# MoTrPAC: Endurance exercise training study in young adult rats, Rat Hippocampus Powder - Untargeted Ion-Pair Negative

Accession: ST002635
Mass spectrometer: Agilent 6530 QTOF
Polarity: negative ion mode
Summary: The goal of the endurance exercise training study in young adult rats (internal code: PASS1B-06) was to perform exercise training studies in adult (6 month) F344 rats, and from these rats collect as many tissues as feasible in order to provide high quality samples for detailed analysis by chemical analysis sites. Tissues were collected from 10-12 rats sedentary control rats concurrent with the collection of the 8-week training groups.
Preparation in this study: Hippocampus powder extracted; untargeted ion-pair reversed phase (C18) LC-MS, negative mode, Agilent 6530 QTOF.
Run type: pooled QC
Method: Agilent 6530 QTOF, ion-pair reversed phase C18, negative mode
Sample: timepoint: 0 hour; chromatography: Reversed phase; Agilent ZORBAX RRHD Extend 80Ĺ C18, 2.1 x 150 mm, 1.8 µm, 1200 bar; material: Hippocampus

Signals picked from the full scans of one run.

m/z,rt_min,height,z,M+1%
774.935,6.24,1.2e3,-,-
259.022,6.25,4.5e3,-,-
921.023,6.25,3.2e3,1,40
1083.074,6.25,2.0e3,1,31
1181.053,6.25,1.6e3,1,41
823.047,6.25,1.3e3,-,-
1132.942,6.27,1.3e3,-,-
153.868,6.27,1.3e3,-,-
936.990,6.27,1.1e3,-,-
195.811,6.32,1.6e3,-,-
915.007,6.32,1.1e3,-,-
358.947,6.34,1.3e3,-,-
541.034,6.35,2.6e3,-,-
1011.031,6.42,3.3e3,1,30
243.968,6.45,1.1e3,-,-
489.041,6.49,1.6e3,-,-
579.074,6.50,1.1e3,-,-
406.318,6.52,1.7e3,1,43
549.062,6.52,1.1e3,-,-
328.938,6.52,1.1e3,-,-
501.052,6.55,1.1e3,-,-
89.025,6.57,3.7e3,-,-
419.048,6.57,2.6e3,-,-
201.038,6.59,1.5e3,-,-
531.064,6.59,1.3e3,-,-
130.945,6.62,1.7e3,-,-
203.083,6.62,1.5e3,-,-
116.929,6.62,1.5e3,-,-
259.023,6.67,2.6e3,-,-
453.018,6.67,1.8e3,-,-
491.058,6.67,1.6e3,-,-
550.995,6.67,1.3e3,-,-
647.014,6.69,1.5e3,-,-
964.915,6.69,1.4e3,-,-
477.016,6.69,1.4e3,-,-
744.988,6.69,1.2e3,-,-
841.010,6.69,1.2e3,-,-
938.976,6.69,1.2e3,-,-
1036.957,6.69,1.1e3,-,-
797.045,6.70,3.9e3,-,-
819.027,6.70,3.4e3,-,-
850.970,6.70,2.9e3,-,-
78.960,6.70,2.9e3,-,-
1119.003,6.70,2.2e3,-,-
917.001,6.70,1.8e3,-,-
1013.022,6.70,1.7e3,-,-
1104.988,6.70,1.6e3,1,40
948.947,6.70,1.5e3,-,-
1007.010,6.70,1.3e3,-,-
754.952,6.70,1.3e3,-,-
461.045,6.70,1.3e3,-,-
1126.965,6.70,1.1e3,-,-
1097.020,6.72,4.8e3,1,35
472.064,6.72,4.1e3,-,-
991.040,6.72,4.0e3,-,-
897.008,6.72,3.9e3,-,-
918.994,6.72,3.6e3,-,-
752.994,6.72,2.9e3,-,-
666.059,6.72,2.5e3,-,-
1000.998,6.72,2.2e3,-,-
1194.996,6.72,2.1e3,-,-
1179.018,6.72,1.8e3,-,-
1069.018,6.72,1.8e3,-,-
1188.980,6.72,1.6e3,-,-
1136.926,6.72,1.6e3,-,-
985.021,6.72,1.5e3,-,-
936.962,6.72,1.5e3,-,-
742.969,6.72,1.4e3,-,-
1108.982,6.72,1.3e3,-,-
1130.960,6.72,1.3e3,-,-
942.934,6.72,1.2e3,-,-
733.014,6.72,1.2e3,-,-
1120.967,6.72,1.1e3,-,-
1132.967,6.72,1.1e3,-,-
380.987,6.72,1.1e3,-,-
664.994,6.72,1.1e3,-,-
994.981,6.72,1.1e3,-,-
1091.003,6.74,4.7e3,1,90
552.983,6.74,4.4e3,-,-
462.978,6.74,4.4e3,1,16
656.974,6.74,4.3e3,1,17
1022.984,6.74,4.1e3,1,28
1112.988,6.74,3.9e3,1,29
634.993,6.74,3.6e3,-,-
1016.967,6.74,3.5e3,1,39
724.997,6.74,3.4e3,-,-
746.979,6.74,3.4e3,1,24
1038.949,6.74,3.0e3,-,-
1075.036,6.74,2.8e3,-,-
940.974,6.74,2.7e3,-,-
946.990,6.74,2.5e3,-,-
1185.035,6.74,2.4e3,-,-
440.993,6.74,2.4e3,-,-
822.970,6.74,2.0e3,-,-
650.959,6.74,1.8e3,-,-
844.955,6.75,2.2e3,-,-
574.966,6.75,2.0e3,-,-
1110.994,6.75,1.9e3,-,-
1134.971,6.75,1.7e3,1,35
1044.965,6.75,1.7e3,-,-
